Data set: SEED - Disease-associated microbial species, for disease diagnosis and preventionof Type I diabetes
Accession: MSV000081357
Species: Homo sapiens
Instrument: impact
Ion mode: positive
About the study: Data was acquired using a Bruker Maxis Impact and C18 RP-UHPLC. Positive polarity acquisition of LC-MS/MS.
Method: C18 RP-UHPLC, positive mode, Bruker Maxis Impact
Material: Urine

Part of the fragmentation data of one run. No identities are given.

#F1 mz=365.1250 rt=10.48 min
90.9741,129;
105.0287,26;
158.9591,85;
226.9461,55;
243.0908,71;
363.1738,16;
363.2007,27;
365.1248,999

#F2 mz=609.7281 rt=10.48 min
194.0754,20;
389.2386,5;
414.3998,9;
590.4309,6;
606.4943,20;
607.4536,32;
609.7291,999

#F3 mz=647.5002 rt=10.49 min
337.0934,292;
337.2254,177;
339.2387,96;
340.2435,41;
342.2092,50;
344.2211,92;
363.2413,31;
365.2550,57;
367.2700,139;
368.2755,32;
577.3970,29;
644.4741,182;
645.4823,499;
647.5007,999

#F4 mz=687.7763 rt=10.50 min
345.2283,48;
379.2319,31;
384.2167,31;
401.2180,538;
402.2210,132;
447.2809,28;
621.4014,48;
627.4088,39;
627.4755,35;
629.4332,70;
684.5053,333;
685.4823,586;
686.1783,39;
687.7748,999

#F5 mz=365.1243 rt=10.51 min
90.9730,139;
105.0305,60;
158.9599,86;
226.9454,63;
243.0912,73;
363.2024,38;
365.1242,999

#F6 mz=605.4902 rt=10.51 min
194.0745,36;
319.1764,16;
321.2311,60;
323.2460,287;
324.2489,63;
389.2409,10;
414.3974,18;
438.2740,15;
447.2754,11;
590.4390,16;
602.4611,18;
603.4302,44;
603.4742,100;
605.4912,999

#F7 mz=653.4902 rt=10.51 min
189.1202,32;
273.1741,63;
301.1724,34;
330.2417,41;
331.2507,34;
337.0917,139;
338.0939,30;
344.2214,362;
345.2256,113;
346.2368,398;
347.2421,100;
650.4592,204;
651.4733,959;
653.4889,999

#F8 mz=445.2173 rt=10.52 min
179.0610,44;
259.0272,49;
287.0928,32;
315.0898,45;
333.0971,36;
343.1541,27;
371.1463,29;
389.1580,70;
390.1607,53;
442.4290,46;
443.2328,33;
443.3193,999;
443.4287,28;
445.2193,218

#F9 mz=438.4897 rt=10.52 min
436.2609,32;
436.3201,42;
436.3806,999;
438.4906,812

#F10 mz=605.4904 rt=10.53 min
194.0749,54;
319.1775,24;
321.2291,50;
323.1973,16;
323.2451,345;
324.2489,87;
328.2277,13;
330.2442,13;
414.3979,19;
590.4391,20;
602.4261,13;
602.4626,15;
603.4741,117;
605.4911,999

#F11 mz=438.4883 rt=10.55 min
435.3702,42;
436.2634,30;
436.3791,999;
438.4902,822

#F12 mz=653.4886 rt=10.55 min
194.1222,35;
201.1213,27;
245.1444,89;
273.1735,35;
301.1708,54;
330.2402,43;
337.0942,77;
344.2220,651;
345.2245,138;
346.2366,289;
347.2407,85;
650.4612,186;
651.4732,999;
653.4891,754

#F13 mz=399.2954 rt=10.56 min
97.0602,110;
109.0610,165;
110.0670,24;
121.0989,43;
123.0738,30;
147.1113,22;
149.1239,21;
399.2931,999

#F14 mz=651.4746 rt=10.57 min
245.1434,129;
287.1488,37;
301.1693,119;
337.0883,67;
344.2209,699;
345.2242,209;
346.2346,306;
347.2400,59;
367.2696,44;
647.5020,39;
648.4512,96;
648.4984,224;
649.4550,548;
651.4711,999

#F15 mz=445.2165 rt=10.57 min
179.0606,78;
259.0255,50;
315.0832,68;
371.1509,24;
389.1617,89;
442.4251,58;
443.3180,999;
443.4322,34;
445.2162,177

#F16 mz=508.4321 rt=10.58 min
250.2490,47;
264.2603,64;
386.3661,108;
488.4052,290;
489.4106,122;
490.4232,536;
491.4300,191;
492.4317,70;
505.3183,61;
505.3983,133;
505.4496,53;
506.3724,48;
506.4202,314;
508.4326,999

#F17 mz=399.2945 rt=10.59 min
97.0624,71;
109.0612,102;
123.0737,21;
213.1588,21;
381.3404,22;
396.4443,57;
397.2500,22;
399.2948,999

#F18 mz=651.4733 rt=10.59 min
194.1222,31;
245.1434,114;
287.1534,44;
301.1683,69;
337.0944,110;
344.2208,810;
345.2235,188;
346.2352,235;
347.2407,54;
648.4465,77;
648.5032,138;
649.4560,407;
649.5128,175;
651.4730,999

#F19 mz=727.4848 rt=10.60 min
469.2686,26;
592.5076,249;
593.5085,71;
685.4083,18;
707.1299,20;
723.9784,16;
724.2244,30;
724.4771,51;
724.5291,62;
724.7239,24;
725.5156,98;
725.5467,113;
725.7943,38;
727.4840,999

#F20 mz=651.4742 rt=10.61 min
194.1206,45;
245.1432,111;
287.1539,49;
301.1686,86;
337.0933,199;
338.0967,39;
344.2219,789;
345.2245,212;
346.2353,126;
648.4990,83;
649.4584,394;
649.6569,48;
649.9051,34;
651.4730,999

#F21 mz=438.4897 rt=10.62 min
435.3714,31;
436.2534,33;
436.3788,999;
438.4882,872

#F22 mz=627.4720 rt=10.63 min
226.9447,25;
315.1454,31;
317.1613,346;
318.1646,69;
319.2142,24;
324.1950,40;
344.2448,39;
345.2289,53;
347.2441,52;
386.3638,20;
624.3915,32;
624.4448,76;
625.4635,968;
627.4731,999

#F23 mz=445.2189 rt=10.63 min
179.0627,46;
259.0285,58;
315.0866,41;
333.0949,35;
371.1524,25;
389.1549,79;
390.1558,21;
442.4221,73;
443.3184,999;
443.4204,37;
445.2148,160

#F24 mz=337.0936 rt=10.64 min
335.1696,152;
337.0938,999

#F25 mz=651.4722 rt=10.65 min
194.1215,46;
245.1431,74;
287.1527,41;
301.1676,92;
337.0935,280;
338.0953,55;
344.2209,719;
345.2241,167;
346.2351,108;
628.7400,49;
629.0705,55;
648.5050,52;
649.4568,347;
651.4727,999

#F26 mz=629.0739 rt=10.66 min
315.1473,11;
317.1617,163;
318.1648,38;
319.2144,9;
324.1923,13;
344.2449,12;
347.2443,23;
349.2617,9;
447.2805,10;
625.4736,69;
626.4716,98;
627.4751,357;
629.0731,999

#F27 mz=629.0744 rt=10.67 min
315.1469,10;
317.1620,111;
318.1651,23;
324.1918,13;
347.2435,15;
349.2607,11;
447.2799,8;
505.3165,7;
621.3983,9;
625.4694,47;
626.4697,60;
627.4116,49;
627.4748,245;
629.0748,999

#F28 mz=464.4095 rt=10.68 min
461.3790,8;
462.3924,53;
464.4095,999

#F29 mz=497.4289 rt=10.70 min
70.0610,436;
90.9714,48;
112.0802,999;
113.0831,92;
158.9555,93;
226.9376,48;
386.3568,407;
387.3592,140;
476.4024,43;
494.4099,135;
494.5391,312;
495.4060,91;
495.5388,138;
497.4272,318

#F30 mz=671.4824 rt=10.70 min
360.2134,6;
361.2109,10;
363.2300,35;
364.2333,8;
365.2468,8;
385.2114,55;
386.2177,14;
628.7223,8;
629.0609,9;
668.4169,21;
668.4534,22;
668.7572,7;
669.4703,207;
671.4834,999
